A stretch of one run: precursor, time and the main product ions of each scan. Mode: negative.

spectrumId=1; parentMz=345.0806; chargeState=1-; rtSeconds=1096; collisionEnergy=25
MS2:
> 101.0633 25%
> 118.9914 16%
> 119.0149 100%
> 120.0026 34%
> 121.0278 24%
> 134.0200 22%
> 136.0464 24%
> 144.1104 13%
> 145.0280 20%
> 145.0524 13%
> 162.0162 16%
> 173.0691 19%
> 230.9821 22%
> 245.0882 35%
> 246.0762 15%
> 253.0327 69%
> 259.0841 13%
> 262.0093 32%
> 266.9786 21%
> 287.1340 22%
> 291.0936 19%
> 304.9907 24%
> 305.0819 26%
> 305.9402 16%
> 311.1778 20%
> 318.0336 16%
> 318.1185 18%
> 328.9590 17%

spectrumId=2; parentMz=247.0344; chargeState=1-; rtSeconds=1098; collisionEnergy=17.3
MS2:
> 148.0113 52%
> 175.0373 100%

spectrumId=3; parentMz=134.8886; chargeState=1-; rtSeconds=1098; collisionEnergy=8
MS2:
> 100.9131 19%
> 134.8887 100%

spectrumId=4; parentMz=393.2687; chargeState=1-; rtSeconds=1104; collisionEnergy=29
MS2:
> 121.0241 58%
> 125.0251 59%
> 129.9949 64%
> 147.0851 16%
> 179.1263 85%
> 228.9798 43%
> 257.9812 19%
> 261.9956 39%
> 289.0307 87%
> 304.9789 39%
> 309.0085 90%
> 333.9286 35%
> 333.9541 29%
> 339.1665 36%
> 353.9906 70%
> 354.9943 27%
> 366.9740 33%
> 367.1415 60%
> 376.9873 100%

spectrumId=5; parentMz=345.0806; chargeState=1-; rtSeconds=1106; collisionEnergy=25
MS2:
> 101.0304 4%
> 118.0213 11%
> 119.0120 100%
> 120.0175 26%
> 120.9860 4%
> 129.0554 27%
> 145.0357 7%
> 174.0202 9%
> 175.0074 6%
> 175.9983 7%
> 185.9854 11%
> 190.9955 5%
> 198.0577 12%
> 200.1037 4%
> 218.0290 10%
> 222.9762 7%
> 245.0899 21%
> 251.0175 10%
> 253.0341 8%
> 254.0311 10%
> 254.9855 8%
> 274.8705 23%
> 284.0905 10%
> 296.9688 8%
> 301.1313 7%
> 308.9641 19%
> 310.0171 7%
> 345.0811 56%

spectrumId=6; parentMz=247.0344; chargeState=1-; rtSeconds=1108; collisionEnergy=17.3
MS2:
> 175.0350 10%
> 180.9718 7%
> 226.9881 25%
> 227.9600 100%

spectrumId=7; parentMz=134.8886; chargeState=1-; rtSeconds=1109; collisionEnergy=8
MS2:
> 100.9045 11%
> 100.9167 9%
> 101.9213 11%
> 118.0245 4%
> 134.8897 100%

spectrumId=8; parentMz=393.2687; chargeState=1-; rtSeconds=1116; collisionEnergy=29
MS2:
> 118.9873 25%
> 119.0100 16%
> 129.0841 20%
> 150.0344 14%
> 162.0148 17%
> 174.9982 31%
> 175.0310 22%
> 182.9827 19%
> 186.2095 28%
> 187.0700 20%
> 218.9659 22%
> 225.1452 10%
> 233.9869 24%
> 241.0001 45%
> 245.9640 19%
> 258.0091 12%
> 262.0805 43%
> 276.9932 46%
> 280.9944 34%
> 288.9714 12%
> 295.1175 28%
> 315.9912 26%
> 337.1373 47%
> 339.0514 24%
> 339.1923 100%
> 353.1591 19%
> 353.9644 11%
> 375.9398 38%

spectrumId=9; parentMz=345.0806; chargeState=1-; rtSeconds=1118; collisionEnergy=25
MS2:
> 101.0200 11%
> 110.9980 13%
> 118.0260 8%
> 119.0111 100%
> 119.0328 9%
> 120.0151 14%
> 129.0043 12%
> 134.0232 18%
> 137.0924 13%
> 154.0575 12%
> 168.0668 7%
> 170.9716 10%
> 184.0530 12%
> 211.0067 8%
> 212.0552 6%
> 219.0739 8%
> 238.0196 22%
> 245.0922 29%
> 253.0021 7%
> 253.0306 28%
> 273.0609 13%
> 284.9897 6%
> 303.1085 7%
> 304.9846 6%
> 306.9641 7%
> 309.0474 17%
> 320.1705 7%
> 345.0783 58%

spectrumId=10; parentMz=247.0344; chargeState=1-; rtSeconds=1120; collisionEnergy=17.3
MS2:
> 116.9903 57%
> 126.8973 100%
> 127.0304 28%
> 129.0995 21%
> 146.0228 60%
> 163.0457 53%
> 201.0022 35%
> 208.9984 33%

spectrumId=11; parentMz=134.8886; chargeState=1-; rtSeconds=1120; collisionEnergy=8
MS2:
> 100.9220 6%
> 101.9214 2%
> 120.8939 8%
> 134.8911 100%

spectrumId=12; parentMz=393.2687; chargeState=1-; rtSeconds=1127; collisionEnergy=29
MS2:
> 112.9838 48%
> 119.9999 100%
> 120.0379 20%
> 165.0882 77%
> 170.9773 36%
> 205.1528 65%
> 217.0695 21%
> 232.9657 28%
> 265.9990 48%
> 268.9707 13%
> 270.1187 11%
> 270.9888 20%
> 275.9451 56%
> 276.9872 21%
> 290.9706 26%
> 295.9794 15%
> 306.0314 54%
> 306.9946 15%
> 307.9177 51%
> 332.7589 13%
> 333.9860 29%
> 336.9455 22%
> 337.1688 56%
> 351.0673 73%
> 353.9768 45%
> 354.9936 63%
> 356.9784 12%
> 373.9674 18%

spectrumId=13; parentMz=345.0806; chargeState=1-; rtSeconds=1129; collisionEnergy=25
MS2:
> 101.0300 18%
> 107.0318 30%
> 119.0143 100%
> 120.0073 16%
> 134.0192 15%
> 145.0451 18%
> 146.0144 11%
> 153.9970 11%
> 154.0228 13%
> 157.0016 20%
> 161.0721 15%
> 196.9974 18%
> 228.0490 11%
> 228.9755 10%
> 240.9868 9%
> 245.0838 31%
> 245.9906 15%
> 248.0181 16%
> 253.0299 42%
> 258.9776 10%
> 284.0437 13%
> 286.2538 14%
> 291.0936 17%
> 292.0925 10%
> 292.8965 16%
> 306.9896 9%
> 320.0957 11%
> 345.0822 38%

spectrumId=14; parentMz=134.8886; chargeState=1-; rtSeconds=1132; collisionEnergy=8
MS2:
> 100.9226 25%
> 101.9179 25%
> 134.8898 100%

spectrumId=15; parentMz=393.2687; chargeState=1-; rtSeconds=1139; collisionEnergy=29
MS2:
> 125.0407 57%
> 164.9888 60%
> 182.1214 36%
> 183.0105 19%
> 192.9830 50%
> 207.9947 38%
> 211.0885 37%
> 239.0117 12%
> 242.9608 23%
> 258.1434 100%
> 261.0213 28%
> 266.0009 39%
> 269.0136 42%
> 277.1321 49%
> 286.0070 80%
> 290.9707 57%
> 295.0937 9%
> 297.0107 20%
> 302.9812 47%
> 308.9629 16%
> 313.9519 10%
> 333.9541 28%
> 337.9940 29%
> 339.1409 33%
> 339.1923 59%
> 352.9033 44%
> 355.9784 44%
> 376.9533 15%

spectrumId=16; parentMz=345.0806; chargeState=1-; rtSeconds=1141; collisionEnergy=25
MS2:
> 101.0039 6%
> 116.0443 22%
> 118.0290 20%
> 119.0129 100%
> 120.0187 17%
> 134.0194 17%
> 137.0260 14%
> 142.0488 19%
> 145.0433 16%
> 172.0868 9%
> 190.0441 17%
> 210.9966 20%
> 225.0564 9%
> 229.0120 7%
> 238.0258 23%
> 245.0549 9%
> 245.0939 31%
> 246.0861 11%
> 248.0400 7%
> 253.0373 10%
> 264.9973 10%
> 277.0858 20%
> 288.9172 12%
> 299.0726 6%
> 302.1091 12%
> 305.9890 12%
> 306.9647 8%
> 345.0801 35%

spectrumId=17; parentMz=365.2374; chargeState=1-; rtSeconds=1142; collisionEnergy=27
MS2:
> 108.9875 100%
> 111.0016 87%
> 116.9225 60%
> 116.9916 57%
> 138.9786 53%
> 139.0731 82%
> 147.0734 22%
> 163.9975 32%
> 184.9989 37%
> 188.9902 33%
> 195.9643 31%
> 200.0909 26%
> 205.0018 48%
> 208.0212 37%
> 216.9780 19%
> 238.0457 37%
> 256.9755 47%
> 285.9835 46%
> 295.9914 22%
> 296.9868 61%
> 306.9802 19%
> 308.9867 51%
> 311.1049 26%
> 311.1510 34%
> 322.0298 42%
> 324.9796 43%
> 326.1110 45%
> 326.9307 43%

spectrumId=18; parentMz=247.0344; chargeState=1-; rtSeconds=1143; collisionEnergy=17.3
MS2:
> 119.0100 61%
> 120.0119 100%
> 146.0186 44%
> 155.9833 30%
> 169.0387 51%
> 175.0229 50%
> 177.0678 37%
> 204.0049 47%

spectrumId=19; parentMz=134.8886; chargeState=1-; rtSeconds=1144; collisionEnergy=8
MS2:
> 100.9010 8%
> 100.9217 12%
> 110.1449 1%
> 134.8900 100%

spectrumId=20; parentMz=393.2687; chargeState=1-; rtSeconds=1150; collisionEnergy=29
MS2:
> 107.0354 53%
> 116.9940 23%
> 128.9926 78%
> 136.0098 53%
> 153.0910 36%
> 154.0013 52%
> 157.0454 35%
> 182.9687 25%
> 183.0298 44%
> 225.0408 46%
> 228.9808 27%
> 238.0094 85%
> 239.9795 35%
> 260.0827 24%
> 262.0166 99%
> 283.9798 67%
> 290.9689 41%
> 296.9717 28%
> 306.0070 46%
> 307.0135 100%
> 313.9612 21%
> 314.0076 77%
> 325.0298 39%
> 335.9742 34%
> 336.9516 63%
> 339.1929 63%
> 356.9512 56%
> 377.0206 32%

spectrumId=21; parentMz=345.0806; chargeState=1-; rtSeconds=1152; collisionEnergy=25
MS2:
> 108.0428 14%
> 115.0439 11%
> 119.0129 100%
> 137.0554 8%
> 144.0062 15%
> 145.0491 6%
> 163.0090 11%
> 178.9951 11%
> 194.9712 9%
> 197.1785 8%
> 199.9892 19%
> 203.0412 9%
> 211.0616 13%
> 239.9849 11%
> 240.9801 14%
> 245.0928 22%
> 246.0897 28%
> 248.9709 11%
> 254.0366 11%
> 260.9819 6%
> 270.0883 5%
> 277.0321 7%
> 281.0309 7%
> 291.0461 11%
> 291.0961 13%
> 296.0059 7%
> 298.9883 12%
> 345.0812 14%

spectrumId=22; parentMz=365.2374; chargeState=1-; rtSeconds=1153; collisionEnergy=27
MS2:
> 125.0913 38%
> 126.8983 38%
> 137.0223 31%
> 157.0149 100%
> 176.0361 34%
> 182.9754 32%
> 195.1162 93%
> 197.0605 33%
> 216.0096 62%
> 216.9044 39%
> 225.0099 32%
> 225.1243 30%
> 226.9881 36%
> 238.0393 81%
> 242.9934 47%
> 262.1082 35%
> 266.9786 34%
> 277.0486 31%
> 305.0016 39%
> 306.0198 32%
> 307.9959 30%
> 311.1199 31%
> 311.1595 81%
> 323.0804 37%
> 326.9769 62%
> 329.0093 47%
> 329.2245 40%
> 347.9915 53%

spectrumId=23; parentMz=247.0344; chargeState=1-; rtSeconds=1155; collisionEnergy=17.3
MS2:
> 108.2517 7%
> 117.1297 13%
> 172.9804 27%
> 175.0372 100%

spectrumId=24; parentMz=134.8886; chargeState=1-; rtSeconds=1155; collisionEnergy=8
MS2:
> 100.9221 22%
> 101.9179 17%
> 134.8887 100%

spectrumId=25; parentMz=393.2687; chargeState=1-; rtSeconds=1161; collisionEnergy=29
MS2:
> 110.0572 34%
> 116.9940 75%
> 118.0248 74%
> 139.0398 43%
> 154.9918 64%
> 155.0308 59%
> 163.0408 73%
> 185.0132 50%
> 222.0113 100%
> 232.9762 51%
> 276.9698 30%
> 284.9892 56%
> 288.9666 36%
> 289.9541 48%
> 307.0127 30%
> 307.0617 55%
> 309.1375 16%
> 322.0049 22%
> 326.0101 61%
> 326.9850 47%
> 332.0884 41%
> 335.9806 41%
> 339.1895 50%
> 351.1743 26%
> 353.9578 38%
> 354.0364 20%
> 356.9594 36%
> 368.9724 45%

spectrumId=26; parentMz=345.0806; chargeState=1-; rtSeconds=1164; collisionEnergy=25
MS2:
> 101.0550 4%
> 115.0513 6%
> 119.0138 100%
> 131.9833 6%
> 170.0868 8%
> 194.9810 11%
> 196.0264 7%
> 211.9805 9%
> 217.0737 8%
> 221.9852 11%
> 239.9798 13%
> 245.0886 38%
> 246.0807 5%
> 248.9786 5%
> 253.0318 5%
> 257.0755 6%
> 263.1183 9%
> 276.0777 9%
> 284.9836 3%
> 291.0399 10%
> 291.0937 12%
> 292.0967 4%
> 305.9585 7%
> 307.0196 10%
> 308.0137 14%
> 318.0557 4%

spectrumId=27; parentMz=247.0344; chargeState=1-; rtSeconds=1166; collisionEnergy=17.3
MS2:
> 174.0157 100%
> 176.9288 77%
> 186.6832 52%

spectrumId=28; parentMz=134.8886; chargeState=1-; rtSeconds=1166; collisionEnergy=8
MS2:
> 100.9238 17%
> 101.9245 9%
> 109.0260 15%
> 117.9866 7%
> 134.8903 100%

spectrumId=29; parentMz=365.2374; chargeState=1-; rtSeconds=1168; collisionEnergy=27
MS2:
> 108.9820 41%
> 119.0111 48%
> 154.9891 33%
> 163.9921 100%
> 175.0364 82%
> 178.9775 40%
> 181.9897 55%
> 202.9824 31%
> 204.9858 37%
> 207.9759 28%
> 215.0880 50%
> 221.9902 69%
> 242.9771 38%
> 277.0179 56%
> 277.0502 26%
> 282.9836 21%
> 287.9831 35%
> 291.1353 50%
> 293.1598 23%
> 296.9877 76%
> 304.9724 36%
> 308.9256 44%
> 308.9881 20%
> 311.1614 98%
> 318.9754 39%
> 325.9822 62%
> 345.9785 33%
> 348.9471 20%

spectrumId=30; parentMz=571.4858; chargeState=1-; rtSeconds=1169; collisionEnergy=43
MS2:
> 119.0112 57%
> 145.9977 87%
> 169.1526 52%
> 204.0347 71%
> 224.9482 50%
> 233.9932 61%
> 238.0408 45%
> 241.9740 45%
> 269.1164 50%
> 275.9630 47%
> 282.9766 53%
> 286.9877 48%
> 306.0186 51%
> 340.0199 49%
> 340.9516 55%
> 348.0022 100%
> 369.9215 63%
> 373.9799 50%
> 387.9567 52%
> 391.9780 45%
> 409.9610 63%
> 414.9266 77%
> 444.9760 48%
> 445.2478 50%
> 459.0785 76%
> 489.0817 42%
> 528.0730 65%
> 534.0046 75%

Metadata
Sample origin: Homo sapiens
MS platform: Agilent 6550 QTOF
Study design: Case-control metabolomics of follicular fluid from women undergoing IVF, comparing women with unexplained infertility to controls whose male partners had abnormal semen parameters. Samples were analysed by HILIC and reversed-phase LC-MS/MS in positive and negative modes.
This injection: material: follicular fluid; method: HILIC negative mode; sample source: Follicular fluid; fertility status: Control
Project: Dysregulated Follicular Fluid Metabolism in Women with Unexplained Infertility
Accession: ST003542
